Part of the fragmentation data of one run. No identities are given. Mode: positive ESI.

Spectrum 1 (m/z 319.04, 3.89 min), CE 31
141.15:20 | 167.17:11 | 188.25:9 | 259.14:12 | 261.33:18 | 263.31:12 | 272.07:64 | 273.17:14 | 276.43:10 | 277.27:21 | 278.21:10 | 286.07:23 | 290.23:18 | 299.06:9 | 300.13:100 | 301.26:72 | 302.18:26 | 309.32:10

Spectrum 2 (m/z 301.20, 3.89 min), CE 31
133.14:50 | 134.15:100 | 270.18:2 | 271.21:8

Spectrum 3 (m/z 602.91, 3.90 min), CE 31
301.10:44 | 302.06:100 | 303.22:49 | 328.28:12 | 406.35:13 | 433.33:11 | 434.37:14 | 455.34:12 | 486.18:10 | 514.38:11 | 569.42:11 | 572.23:14 | 573.34:12 | 582.14:15 | 583.63:27 | 584.44:13 | 585.24:17 | 586.23:17

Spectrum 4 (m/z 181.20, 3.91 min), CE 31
132.26:4 | 133.18:60 | 134.13:100 | 135.14:26 | 149.00:10 | 160.98:2 | 162.04:4 | 163.05:4

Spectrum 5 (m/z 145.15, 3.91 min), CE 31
85.11:100 | 86.07:6 | 103.15:5 | 127.06:43

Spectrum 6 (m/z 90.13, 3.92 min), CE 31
57.25:3 | 58.46:3 | 59.14:2 | 60.25:2 | 61.46:17 | 62.12:47 | 72.12:100 | 73.20:3

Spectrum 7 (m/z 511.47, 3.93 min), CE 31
177.14:4 | 207.55:4 | 221.10:7 | 229.62:10 | 243.05:3 | 251.73:14 | 264.97:4 | 273.58:15 | 295.09:4 | 295.74:8 | 317.70:6 | 339.48:4 | 361.28:4 | 449.61:5 | 458.90:10 | 480.89:11 | 494.24:100 | 502.68:9

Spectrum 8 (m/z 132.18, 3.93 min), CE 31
86.15:100

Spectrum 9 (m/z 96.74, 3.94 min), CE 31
55.19:29 | 69.20:100 | 78.58:15 | 79.27:48 | 96.46:6

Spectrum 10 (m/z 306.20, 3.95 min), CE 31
146.06:3 | 201.05:5 | 228.18:6 | 242.12:5 | 260.13:9 | 270.17:2 | 288.13:100 | 289.16:11

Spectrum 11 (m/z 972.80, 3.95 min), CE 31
654.73:13 | 687.54:42 | 731.24:95 | 736.55:18 | 754.72:100 | 755.39:50 | 790.29:9 | 798.78:15 | 834.69:10 | 866.15:50 | 866.79:89 | 890.29:14 | 903.41:19 | 926.24:13 | 927.76:15 | 937.59:12 | 946.23:83 | 947.35:17

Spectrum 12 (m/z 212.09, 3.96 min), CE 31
141.14:12 | 149.09:48 | 150.18:15 | 151.13:12 | 152.21:12 | 166.09:31 | 167.13:12 | 169.24:20 | 175.11:13 | 177.13:16 | 179.03:24 | 180.17:15 | 181.06:12 | 183.13:22 | 184.16:17 | 193.08:100 | 194.08:84 | 195.02:56

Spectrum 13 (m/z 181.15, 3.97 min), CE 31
132.10:3 | 133.15:59 | 134.12:100 | 135.11:24 | 148.98:10 | 160.90:2 | 162.05:4 | 163.12:3

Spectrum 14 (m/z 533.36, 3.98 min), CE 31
177.14:6 | 199.21:5 | 207.70:5 | 221.18:10 | 229.57:13 | 242.93:5 | 251.68:23 | 265.05:7 | 273.53:16 | 295.65:16 | 317.38:8 | 339.28:4 | 383.65:4 | 480.84:15 | 502.88:16 | 515.58:7 | 516.34:100 | 524.78:5

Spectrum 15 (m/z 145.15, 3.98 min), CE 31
85.10:100 | 86.08:5 | 103.09:5 | 127.06:41

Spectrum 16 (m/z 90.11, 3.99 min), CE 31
58.14:4 | 58.94:3 | 60.62:5 | 61.26:8 | 62.00:44 | 72.13:100 | 73.13:6

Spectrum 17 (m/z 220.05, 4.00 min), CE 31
126.05:19 | 127.12:6 | 163.12:3 | 173.13:3 | 174.11:4 | 174.99:3 | 176.25:6 | 177.08:5 | 178.22:4 | 186.97:3 | 188.01:4 | 189.03:4 | 191.09:8 | 192.16:5 | 201.15:24 | 202.16:96 | 203.04:100 | 205.21:3

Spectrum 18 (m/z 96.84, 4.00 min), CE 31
55.19:43 | 67.23:6 | 69.16:100 | 79.12:71

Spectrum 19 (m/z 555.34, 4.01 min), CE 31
177.13:6 | 199.15:4 | 207.51:8 | 221.04:10 | 229.56:15 | 243.08:6 | 251.56:19 | 265.03:6 | 273.69:20 | 295.44:16 | 309.13:4 | 317.62:7 | 405.39:5 | 449.54:6 | 502.69:16 | 503.34:4 | 524.82:20 | 538.28:100

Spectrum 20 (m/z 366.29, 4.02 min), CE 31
264.23:9 | 292.20:4 | 293.28:7 | 305.28:5 | 320.27:100 | 321.26:22 | 322.30:7

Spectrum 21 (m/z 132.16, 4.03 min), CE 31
86.09:100 | 113.06:2

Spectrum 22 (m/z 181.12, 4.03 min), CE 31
132.11:3 | 133.14:66 | 134.14:100 | 135.11:22 | 148.96:16 | 160.94:2 | 162.02:4 | 163.08:6

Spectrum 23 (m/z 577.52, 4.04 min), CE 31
177.09:9 | 199.19:6 | 207.46:8 | 221.11:16 | 229.74:16 | 243.01:7 | 251.57:24 | 265.05:7 | 273.56:24 | 295.45:12 | 309.06:7 | 317.61:8 | 353.03:6 | 515.54:6 | 524.92:22 | 546.82:23 | 559.60:10 | 560.38:100

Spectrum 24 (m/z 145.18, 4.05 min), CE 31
85.10:100 | 86.10:6 | 103.16:4 | 127.04:41

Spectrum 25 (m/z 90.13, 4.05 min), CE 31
58.06:2 | 61.04:11 | 62.00:48 | 71.53:11 | 72.17:100 | 73.15:12

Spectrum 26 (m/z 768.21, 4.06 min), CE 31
399.18:10 | 512.47:9 | 521.37:42 | 522.11:8 | 555.33:14 | 574.83:31 | 578.06:45 | 579.20:9 | 622.27:8 | 623.01:6 | 627.48:6 | 631.41:100 | 707.28:30 | 718.74:7 | 724.59:24 | 730.47:10 | 750.49:9 | 756.38:22

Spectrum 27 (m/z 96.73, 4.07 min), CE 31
55.13:54 | 67.28:17 | 68.51:16 | 69.23:100 | 78.57:7 | 79.24:65

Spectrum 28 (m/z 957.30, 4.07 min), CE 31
671.48:38 | 822.25:88 | 823.08:58 | 887.90:100 | 889.12:82 | 897.73:43 | 902.78:38 | 911.64:69 | 912.60:41 | 921.13:51 | 922.54:98 | 923.99:45 | 932.46:84 | 935.30:75 | 940.53:47 | 941.35:70 | 943.64:48 | 947.64:37

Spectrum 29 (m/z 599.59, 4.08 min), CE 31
177.08:9 | 199.13:9 | 207.48:9 | 221.08:23 | 229.51:22 | 243.04:9 | 251.65:27 | 265.19:9 | 273.60:31 | 295.51:18 | 317.38:16 | 339.55:8 | 493.53:10 | 537.60:10 | 546.71:25 | 568.91:33 | 582.18:100 | 582.84:31

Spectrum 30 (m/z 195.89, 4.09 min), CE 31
89.07:3 | 133.12:4 | 134.16:7 | 135.15:7 | 137.10:7 | 149.25:3 | 150.25:3 | 151.11:15 | 152.17:4 | 153.07:2 | 154.18:10 | 163.21:25 | 164.08:100 | 167.08:4 | 168.14:5 | 177.08:13 | 178.09:12 | 179.13:4

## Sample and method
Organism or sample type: Rattus norvegicus
Acquired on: Thermo Q Exactive Orbitrap
Method: positive mode, reversed phase C18-PFP
Material: brain tissue
This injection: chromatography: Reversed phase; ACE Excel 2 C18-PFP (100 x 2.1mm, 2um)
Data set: Cocaine administration and withdrawal
Repository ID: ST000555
